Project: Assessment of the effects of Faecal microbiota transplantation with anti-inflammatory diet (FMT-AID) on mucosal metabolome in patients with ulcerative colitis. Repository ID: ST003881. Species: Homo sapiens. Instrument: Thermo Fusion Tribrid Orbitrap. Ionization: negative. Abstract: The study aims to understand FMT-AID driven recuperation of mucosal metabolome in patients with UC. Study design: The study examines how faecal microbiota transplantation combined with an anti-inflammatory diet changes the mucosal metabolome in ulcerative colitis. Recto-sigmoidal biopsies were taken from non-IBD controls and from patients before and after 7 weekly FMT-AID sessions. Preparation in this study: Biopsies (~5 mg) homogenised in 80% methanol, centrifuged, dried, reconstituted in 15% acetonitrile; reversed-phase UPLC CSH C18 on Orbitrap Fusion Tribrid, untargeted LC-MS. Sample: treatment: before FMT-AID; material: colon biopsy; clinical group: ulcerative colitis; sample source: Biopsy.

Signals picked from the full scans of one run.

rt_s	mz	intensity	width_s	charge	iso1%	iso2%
324	111.045	6.5e3	39	-	-	-
324	91.099	5.7e3	12	-	-	-
326	583.360	4.3e4	9	-	-	-
326	177.903	8.1e3	9	-	-	-
326	146.983	6.4e3	21	-	-	-
326	232.935	5.9e3	12	-	-	-
328	142.066	7.5e4	7	-	-	-
328	91.013	4.6e4	12	-	-	-
328	497.189	3.6e4	9	-	-	-
328	464.215	3.4e4	9	-	-	-
328	295.128	1.9e4	18	-	-	-
328	159.939	1.4e4	116	-	-	-
328	379.051	9.6e3	44	-	-	-
330	259.076	1.9e4	11	-	-	-
330	138.980	7.4e3	34	-	-	-
331	400.198	7.3e4	9	-	-	-
331	195.052	4.4e4	7	-	-	-
331	257.984	4.2e4	7	-	-	-
331	230.965	2.9e4	7	-	-	-
331	541.299	2.8e4	7	-	-	-
331	468.319	2.5e4	11	-	-	-
331	732.289	1.3e4	7	-	-	-
331	166.975	6.9e3	27	-	-	-
331	198.041	5.9e3	30	-	-	-
331	178.051	5.3e3	11	-	-	-
333	295.140	1.2e4	7	-	-	-
333	302.136	1.0e4	14	-	-	-
333	330.899	6.7e3	9	-	-	-
335	219.051	6.4e4	12	-	-	-
335	332.059	3.9e4	7	-	-	-
335	667.093	2.6e4	137	-	-	-
335	249.038	2.6e4	7	-	-	-
335	279.099	2.0e4	9	-	-	-
335	208.062	1.8e4	9	-	-	-
335	293.114	1.5e4	9	-	-	-
335	167.046	1.4e4	9	-	-	-
335	219.088	1.4e4	16	-	-	-
335	302.172	1.1e4	9	-	-	-
335	305.018	7.9e3	28	-	-	-
335	84.990	6.2e3	20	-	-	-
337	565.048	3.4e4	263	-	-	-
337	284.125	1.6e4	7	-	-	-
337	374.157	1.3e4	11	-	-	-
337	211.098	1.2e4	144	-	-	-
337	179.071	7.3e3	23	-	-	-
337	90.908	6.1e3	62	-	-	-
339	161.082	5.0e4	14	-	-	-
339	91.013	4.6e4	9	-	-	-
339	275.032	4.3e4	11	-	-	-
339	388.173	1.8e4	9	-	-	-
339	114.990	1.6e4	320	-	-	-
339	148.044	1.5e4	9	-	-	-
339	326.030	1.3e4	11	-	-	-
339	154.996	9.6e3	213	-	-	-
339	523.216	8.7e3	7	-	-	-
339	310.937	8.2e3	36	-	-	-
339	174.981	6.0e3	25	-	-	-
340	258.042	9.4e4	11	-	-	-
340	142.051	3.6e4	380	-	-	-
340	184.916	3.3e4	228	-	-	-
340	427.220	1.9e4	9	-	-	-
340	320.012	1.8e4	9	-	-	-
340	388.000	9.9e3	7	-	-	-
340	356.831	6.8e3	11	-	-	-
340	316.888	6.4e3	16	-	-	-
340	100.004	6.1e3	36	-	-	-
342	291.099	8.1e4	11	1	15	-
342	393.123	2.9e4	76	-	-	-
342	229.156	2.3e4	12	-	-	-
342	112.999	2.1e4	18	-	-	-
342	188.093	1.8e4	9	-	-	-
342	529.263	1.8e4	9	-	-	-
342	330.167	1.5e4	20	-	-	-
342	242.176	1.1e4	332	-	-	-
342	224.999	9.9e3	130	-	-	-
342	192.030	8.2e3	14	-	-	-
342	187.061	8.0e3	23	-	-	-
342	241.892	7.0e3	18	-	-	-
342	215.093	6.2e3	20	-	-	-
342	433.872	5.9e3	23	-	-	-
344	146.923	3.6e4	27	-	-	-
344	314.172	1.6e4	11	-	-	-
344	222.077	1.2e4	7	-	-	-
344	327.921	5.2e3	12	-	-	-
346	179.058	7.8e4	9	-	-	-
346	708.394	4.1e4	9	1	38	-
346	610.248	2.0e4	7	-	-	-
346	292.130	1.9e4	9	-	-	-
346	322.141	1.4e4	9	-	-	-
346	754.302	1.2e4	7	-	-	-
346	176.035	6.4e3	32	-	-	-
347	128.017	9.4e4	20	-	-	-
347	697.280	4.4e4	11	-	-	-
347	871.502	4.1e4	9	1	38	-
347	172.007	1.7e4	20	-	-	-
347	590.279	1.7e4	9	-	-	-
347	284.162	8.3e3	7	-	-	-
347	88.988	7.0e3	87	-	-	-
347	146.983	5.5e3	12	-	-	-
349	434.026	3.9e4	9	-	-	-
349	417.036	2.5e4	5	-	-	-
349	502.982	1.5e4	7	-	-	-
349	212.995	1.3e4	20	-	-	-
349	222.950	1.1e4	48	-	-	-
349	145.942	7.8e3	14	-	-	-
351	196.005	1.9e4	21	-	-	-
351	89.026	1.3e4	30	-	-	-
351	350.136	1.2e4	9	-	-	-
351	160.040	1.2e4	14	-	-	-
351	380.147	1.1e4	7	-	-	-
351	90.996	1.0e4	28	-	-	-
351	174.960	9.2e3	46	-	-	-
351	288.936	7.1e3	34	-	-	-
351	291.865	6.4e3	14	-	-	-
351	458.862	5.5e3	18	-	-	-
353	279.099	3.9e4	9	-	-	-
353	229.874	1.9e4	172	-	-	-
353	624.264	1.9e4	7	-	-	-
353	261.088	1.7e4	7	-	-	-
353	327.859	9.3e3	185	-	-	-
353	174.931	7.0e3	85	-	-	-
355	652.403	5.2e4	11	1	25	-
355	90.994	4.9e4	21	-	-	-
355	625.384	4.8e4	12	1	39	42
355	256.955	4.8e4	204	-	-	-
355	357.215	4.3e4	9	-	-	-
355	681.286	2.9e4	9	-	-	-
355	524.200	2.3e4	9	-	-	-
355	289.886	1.7e4	195	-	-	-
355	703.401	1.6e4	9	-	-	-
355	385.874	1.6e4	167	-	-	-
355	169.051	1.1e4	137	-	-	-
355	394.125	9.6e3	18	-	-	-
355	403.879	9.2e3	140	-	-	-
355	277.877	8.2e3	98	-	-	-
355	134.865	7.9e3	66	-	-	-
355	88.040	7.3e3	68	-	-	-
355	673.093	6.8e3	18	-	-	-
355	192.993	6.6e3	9	-	-	-
355	385.868	6.6e3	32	-	-	-
355	225.017	5.3e3	14	-	-	-
356	656.363	4.2e4	11	1	40	-
356	478.145	1.9e4	9	-	-	-
356	515.284	1.6e4	7	-	-	-
356	279.857	7.0e3	32	-	-	-
356	337.888	7.0e3	20	-	-	-
358	157.012	6.4e4	249	-	-	-
358	93.034	2.8e4	7	-	-	-
358	522.184	2.1e4	7	-	-	-
358	342.167	1.2e4	7	-	-	-
358	477.566	1.1e4	53	-	-	-
358	263.140	7.3e3	7	-	-	-
358	155.046	6.3e3	18	-	-	-
360	182.046	7.3e4	9	-	-	-
360	281.112	4.0e4	7	-	-	-
360	250.033	2.9e4	7	-	-	-
360	472.242	2.5e4	11	-	-	-
360	328.152	1.2e4	9	-	-	-
360	359.871	1.1e4	167	-	-	-
360	336.891	8.7e3	43	-	-	-
360	116.942	8.3e3	169	-	-	-
360	174.951	8.1e3	16	-	-	-
362	183.066	2.2e4	11	-	-	-
362	653.837	1.8e4	9	2	64	-
362	127.076	1.4e4	7	-	-	-
362	570.272	1.3e4	7	-	-	-
362	175.098	1.2e4	11	-	-	-
362	174.961	7.9e3	23	-	-	-
362	327.921	6.8e3	28	-	-	-
362	333.896	6.7e3	9	-	-	-
362	184.098	6.5e3	16	-	-	-
363	268.869	9.5e3	187	-	-	-
363	177.903	7.1e3	32	-	-	-
363	292.987	5.3e3	12	-	-	-
365	325.862	2.2e4	195	-	-	-
365	123.028	1.0e4	398	-	-	-
365	155.071	7.4e3	44	-	-	-
365	180.900	6.5e3	50	-	-	-
365	201.906	6.3e3	27	-	-	-
365	111.045	5.9e3	18	-	-	-
367	605.316	4.0e4	11	1	26	-
367	189.077	1.9e4	18	-	-	-
367	421.173	1.3e4	9	-	-	-
367	139.040	1.2e4	114	-	-	-
367	197.963	9.0e3	133	-	-	-
367	292.463	7.8e3	23	-	-	-
367	228.051	6.9e3	46	-	-	-
369	164.927	5.0e4	311	-	-	-
369	232.915	1.8e4	292	-	-	-
369	529.263	1.7e4	12	-	-	-
369	126.020	1.3e4	465	-	-	-
369	443.866	1.1e4	162	-	-	-
369	442.279	8.9e3	7	-	-	-
369	127.004	8.4e3	85	-	-	-
369	143.935	8.0e3	60	-	-	-
369	198.041	7.5e3	52	-	-	-
369	446.072	6.1e3	12	-	-	-
371	304.914	6.0e4	290	-	-	-
371	146.961	4.5e4	318	-	-	-
371	220.065	2.0e4	14	-	-	-
